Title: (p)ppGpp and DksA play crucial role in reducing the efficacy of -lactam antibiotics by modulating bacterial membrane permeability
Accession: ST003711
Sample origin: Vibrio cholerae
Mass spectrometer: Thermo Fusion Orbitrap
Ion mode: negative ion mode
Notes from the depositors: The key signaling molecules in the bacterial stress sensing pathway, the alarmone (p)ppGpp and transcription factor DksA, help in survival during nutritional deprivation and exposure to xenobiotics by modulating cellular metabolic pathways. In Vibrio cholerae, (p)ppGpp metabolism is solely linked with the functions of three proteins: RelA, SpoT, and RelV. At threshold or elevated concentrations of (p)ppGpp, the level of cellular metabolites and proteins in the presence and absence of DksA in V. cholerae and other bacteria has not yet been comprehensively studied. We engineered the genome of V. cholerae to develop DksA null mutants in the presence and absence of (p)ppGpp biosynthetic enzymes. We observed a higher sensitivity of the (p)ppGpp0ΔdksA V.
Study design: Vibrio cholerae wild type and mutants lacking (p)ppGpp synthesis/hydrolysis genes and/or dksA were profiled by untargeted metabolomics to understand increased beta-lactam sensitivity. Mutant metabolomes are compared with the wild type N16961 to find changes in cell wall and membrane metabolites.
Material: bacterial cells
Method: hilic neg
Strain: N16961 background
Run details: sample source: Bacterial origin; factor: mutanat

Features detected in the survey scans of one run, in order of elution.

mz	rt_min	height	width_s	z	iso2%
435.4895	2.30	2.8e4	34	-	-
640.9985	2.30	2.7e4	27	-	-
800.6740	2.30	2.5e4	30	-	-
553.9912	2.30	2.3e4	28	-	-
640.3328	2.30	2.1e4	30	-	-
891.5093	2.30	2.0e4	23	1	-
332.4786	2.30	2.0e4	39	-	-
836.2594	2.30	1.6e4	30	-	-
841.7412	2.30	1.6e4	46	-	-
930.2637	2.30	1.6e4	43	-	-
428.9854	2.30	1.5e4	39	-	-
944.6791	2.30	1.5e4	52	-	-
514.6614	2.30	1.3e4	39	3	-
519.9868	2.30	1.2e4	44	-	-
172.0979	2.30	9.6e3	41	-	-
241.2175	2.30	7.8e3	12	-	-
96.9874	2.33	5.8e4	43	-	-
834.6784	2.33	3.6e4	44	-	-
835.5106	2.33	3.6e4	32	-	-
382.4861	2.33	3.4e4	41	-	-
766.0043	2.33	3.2e4	41	-	-
553.3254	2.33	3.1e4	41	-	-
838.2564	2.33	2.1e4	36	2	-
944.7619	2.33	1.9e4	23	-	-
836.3425	2.33	1.8e4	41	-	-
870.6793	2.33	1.7e4	36	-	-
931.2617	2.33	1.7e4	46	-	-
943.7635	2.33	1.6e4	30	-	-
487.4941	2.33	1.4e4	43	-	-
893.0076	2.33	1.3e4	44	-	-
834.5120	2.33	1.3e4	46	-	-
604.3316	2.33	1.3e4	43	-	-
924.3483	2.33	1.2e4	37	-	-
129.0136	2.33	1.2e4	18	-	-
662.6599	2.33	1.1e4	23	-	-
946.6760	2.33	1.1e4	36	-	-
978.3500	2.33	1.0e4	23	-	-
500.3221	2.36	4.3e4	44	-	-
127.0166	2.36	3.8e4	14	-	-
428.3197	2.36	2.2e4	41	-	-
550.6625	2.36	2.0e4	34	-	-
925.6796	2.36	2.0e4	28	-	-
604.9973	2.36	1.7e4	41	-	-
447.3189	2.36	1.3e4	46	-	-
246.9824	2.38	3.3e4	44	-	-
587.3294	2.38	1.5e4	34	-	-
384.9021	2.38	7.4e3	20	-	-
91.9665	2.41	3.3e4	41	-	-
358.9801	2.41	2.9e4	43	-	-
518.6555	2.41	1.9e4	37	-	-
170.0238	2.41	1.7e4	20	-	-
429.6508	2.41	1.1e4	20	-	-
446.6531	2.44	2.2e4	39	-	-
948.0075	2.44	1.6e4	48	-	-
319.2412	2.44	9.6e3	18	-	-
382.9051	2.44	7.3e3	11	-	-
218.9409	2.47	4.2e4	46	-	-
220.9380	2.47	3.0e4	37	-	-
83.0249	2.47	2.6e4	131	-	-
838.3399	2.47	2.0e4	48	-	-
353.9875	2.47	1.8e4	27	-	-
265.1479	2.47	1.3e4	23	-	-
178.9495	2.47	1.2e4	16	-	-
291.2094	2.47	1.2e4	18	-	-
144.9917	2.47	8.5e3	18	-	-
412.9814	2.47	7.4e3	18	-	-
383.4848	2.50	2.7e4	41	-	-
299.9857	2.50	2.7e4	44	-	-
112.9991	2.50	2.6e4	28	-	-
110.9167	2.50	2.4e4	39	-	-
146.9669	2.50	1.8e4	44	-	-
279.0818	2.50	1.1e4	19	-	-
244.9856	2.50	7.7e3	18	-	-
137.0243	2.53	1.8e4	43	-	-
201.1133	2.53	1.1e4	23	-	-
215.1290	2.53	9.0e3	12	-	-
176.9524	2.53	7.9e3	14	-	-
73.0293	2.56	3.8e4	30	-	-
173.0819	2.56	2.9e4	27	-	-
131.0712	2.56	1.2e4	44	-	-
215.0099	2.56	8.6e3	27	-	-
174.0229	2.56	8.5e3	25	-	-
128.8920	2.59	3.7e4	11	-	-
130.8891	2.59	3.4e4	11	-	-
146.8666	2.59	2.9e4	11	-	-
159.0662	2.59	2.7e4	28	-	-
267.0738	2.59	1.8e4	18	-	-
132.8861	2.59	1.0e4	7	-	-
114.8940	2.59	9.5e3	20	-	-
164.8394	2.62	4.2e4	11	-	-
129.0192	2.62	4.0e4	23	-	-
98.0246	2.62	3.9e4	64	-	-
158.0821	2.62	3.8e4	30	-	-
142.0508	2.62	3.8e4	51	-	-
144.8696	2.62	2.9e4	11	-	-
144.0665	2.62	2.5e4	30	-	-
158.9390	2.62	2.1e4	11	-	-
166.8346	2.62	1.4e4	18	-	-
157.0505	2.62	1.1e4	21	-	-
130.9572	2.62	7.3e3	37	-	-
